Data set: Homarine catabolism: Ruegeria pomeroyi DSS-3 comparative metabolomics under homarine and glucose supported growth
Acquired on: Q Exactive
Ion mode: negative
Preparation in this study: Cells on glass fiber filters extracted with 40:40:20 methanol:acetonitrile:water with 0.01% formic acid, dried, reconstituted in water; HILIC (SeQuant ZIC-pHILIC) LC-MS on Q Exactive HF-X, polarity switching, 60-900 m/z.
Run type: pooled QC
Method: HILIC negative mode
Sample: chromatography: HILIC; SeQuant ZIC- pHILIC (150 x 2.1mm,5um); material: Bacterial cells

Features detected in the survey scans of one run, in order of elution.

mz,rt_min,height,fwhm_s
234.921,8.95,4.2e4,16
72.992,8.95,3.7e4,20
61.017,9.00,1.6e5,8
117.018,9.03,1.1e5,20
187.097,9.03,1.0e5,25
247.061,9.03,5.0e4,53
169.097,9.05,6.6e4,49
332.916,9.08,2.9e5,63
61.003,9.08,6.1e4,16
108.901,9.09,8.8e4,44
156.042,9.09,7.3e4,11
61.998,9.09,5.3e4,23
258.921,9.11,2.4e5,61
65.013,9.14,3.0e5,4
92.024,9.14,2.8e5,7
110.035,9.14,1.5e5,8
172.028,9.14,1.0e5,7
108.019,9.14,9.2e4,6
160.062,9.14,7.5e4,4
162.078,9.14,5.1e4,10
473.283,9.14,4.9e4,40
104.024,9.14,4.1e4,5
113.034,9.14,4.0e4,18
132.019,9.14,3.7e4,35
133.051,9.15,2.4e5,8
157.051,9.15,1.7e5,8
95.024,9.15,9.6e4,7
93.008,9.15,9.4e4,6
173.082,9.15,9.4e4,8
84.019,9.15,5.8e4,6
171.067,9.17,2.3e5,8
160.051,9.19,5.6e4,7
183.067,9.19,4.6e4,14
131.035,9.22,3.0e5,8
121.051,9.22,3.0e5,8
130.040,9.22,2.7e5,8
177.077,9.22,9.6e4,11
135.067,9.22,7.9e4,7
202.073,9.22,7.2e4,9
184.062,9.22,6.9e4,11
190.073,9.22,5.9e4,8
191.057,9.22,5.6e4,12
179.057,9.22,5.5e4,4
150.030,9.22,4.7e4,16
108.039,9.22,4.5e4,7
158.072,9.22,4.3e4,7
130.956,9.23,3.4e5,5
66.009,9.28,1.9e5,10
784.149,9.29,4.9e4,16
248.054,9.31,1.6e5,76
61.016,9.33,6.7e4,13
455.098,9.34,4.0e4,22
142.972,9.37,2.1e5,33
130.956,9.39,3.3e5,17
121.099,9.39,5.4e4,11
180.066,9.39,3.8e4,12
125.945,9.40,5.1e4,39
123.948,9.42,5.8e4,19
89.968,9.43,1.1e5,34
196.064,9.45,1.1e5,67
289.104,9.45,9.2e4,11
198.954,9.45,8.4e4,27
318.061,9.45,7.7e4,13
68.995,9.45,6.6e4,64
108.901,9.46,1.0e5,28
88.003,9.48,3.0e5,51
74.939,9.49,1.3e5,37
61.017,9.49,7.3e4,7
282.084,9.49,6.2e4,12
248.979,9.49,5.3e4,24
96.921,9.51,1.4e5,61
277.086,9.52,1.3e5,13
160.074,9.52,5.7e4,15
252.941,9.52,4.9e4,30
217.036,9.52,4.4e4,12
140.975,9.54,2.1e5,33
195.976,9.54,1.7e5,30
87.971,9.54,1.6e5,29
193.979,9.54,1.5e5,27
197.051,9.54,1.0e5,14
197.973,9.54,9.2e4,25
144.969,9.54,7.3e4,28
203.103,9.54,6.7e4,14
301.982,9.54,4.4e4,28
135.029,9.54,4.1e4,23
303.980,9.55,3.9e4,24
128.034,9.57,2.4e5,25
195.054,9.59,3.1e5,14
110.898,9.59,8.1e4,35
115.086,9.59,6.2e4,17
200.094,9.59,4.7e4,10
151.062,9.59,3.7e4,7
131.035,9.62,2.7e5,4
65.997,9.62,1.6e5,5
186.078,9.62,1.5e5,6
66.009,9.62,1.3e5,7
147.067,9.62,1.2e5,6
152.046,9.62,5.9e4,9
120.019,9.62,5.6e4,7
190.073,9.62,5.2e4,11
164.046,9.62,5.2e4,9
202.073,9.62,4.8e4,11
134.071,9.62,4.6e4,13
250.049,9.62,4.3e4,18
162.078,9.62,4.3e4,6
210.078,9.62,3.9e4,14
138.030,9.62,3.8e4,18
112.984,9.63,3.5e5,75
154.017,9.63,6.0e4,24
103.003,9.63,3.8e4,35
117.018,9.66,1.2e5,64
97.972,9.66,7.0e4,42
88.003,9.68,2.8e5,7
259.921,9.68,4.8e4,57
128.034,9.69,2.2e5,20
333.916,9.71,5.5e4,42
406.902,9.71,4.7e4,26
112.014,9.72,5.6e4,22
182.031,9.72,4.1e4,15
133.040,9.74,6.8e4,7
84.989,9.74,4.9e4,44
160.051,9.74,4.1e4,22
225.089,9.74,3.8e4,7
331.919,9.75,1.9e5,61
257.925,9.75,6.8e4,60
168.024,9.75,5.7e4,13
88.003,9.77,3.1e5,6
207.029,9.77,9.6e4,11
149.045,9.80,3.8e5,12
311.912,9.80,1.1e5,66
276.932,9.80,8.4e4,65
144.869,9.80,6.8e4,14
163.039,9.80,4.1e4,7
61.016,9.82,1.4e5,5
146.866,9.82,5.6e4,36
329.923,9.83,1.9e5,64
128.998,9.85,1.9e5,40
130.995,9.85,1.2e5,39
336.899,9.86,1.4e5,35
225.026,9.86,1.3e5,13
223.029,9.86,1.2e5,11
89.013,9.86,4.7e4,17
227.023,9.86,4.5e4,12
116.071,9.88,2.2e5,7
96.921,9.89,1.4e5,5
95.024,9.89,9.8e4,14
202.073,9.89,7.5e4,19
201.077,9.89,6.3e4,6
390.886,9.89,5.4e4,9
146.035,9.89,5.3e4,14
164.046,9.89,4.8e4,7
228.089,9.89,4.7e4,12
138.030,9.89,4.3e4,7
313.024,9.89,4.2e4,7
238.128,9.89,4.2e4,7
165.077,9.89,3.9e4,7
175.061,9.91,2.6e5,13
187.061,9.91,7.9e4,9
66.008,9.91,7.8e4,14
242.103,9.91,7.0e4,12
179.056,9.91,5.6e4,18
201.000,9.93,2.3e5,9
277.093,9.93,2.1e5,8
212.928,9.93,1.5e5,14
74.961,9.93,6.7e4,13
199.004,9.93,6.7e4,11
169.833,9.94,3.8e5,13
167.836,9.94,3.5e5,14
171.831,9.94,2.1e5,15
136.051,9.94,1.9e5,15
170.832,9.94,1.4e5,10
172.830,9.94,8.9e4,7
168.835,9.94,8.0e4,12
167.057,9.94,7.0e4,60
150.886,9.94,6.5e4,14
72.992,9.94,6.4e4,34
93.013,9.94,6.0e4,9
134.071,9.94,5.7e4,9
140.046,9.94,5.5e4,6
152.046,9.94,5.4e4,7
210.078,9.94,3.9e4,7
129.029,9.94,3.9e4,26
161.082,9.96,6.3e4,7
138.970,9.97,4.5e4,16
364.889,9.99,2.5e5,8
287.911,9.99,1.8e5,12
128.034,9.99,1.2e5,39
289.909,9.99,8.9e4,6
268.901,9.99,6.7e4,15
230.916,9.99,6.5e4,7
290.906,9.99,4.4e4,15
113.035,9.99,3.8e4,15
98.948,10.00,2.8e5,50
239.140,10.00,6.0e4,22
102.055,10.02,1.4e5,9
61.004,10.02,4.0e4,12
87.044,10.04,1.2e5,34
115.006,10.05,4.6e4,13
61.009,10.05,3.8e4,12
78.966,10.07,1.9e5,33
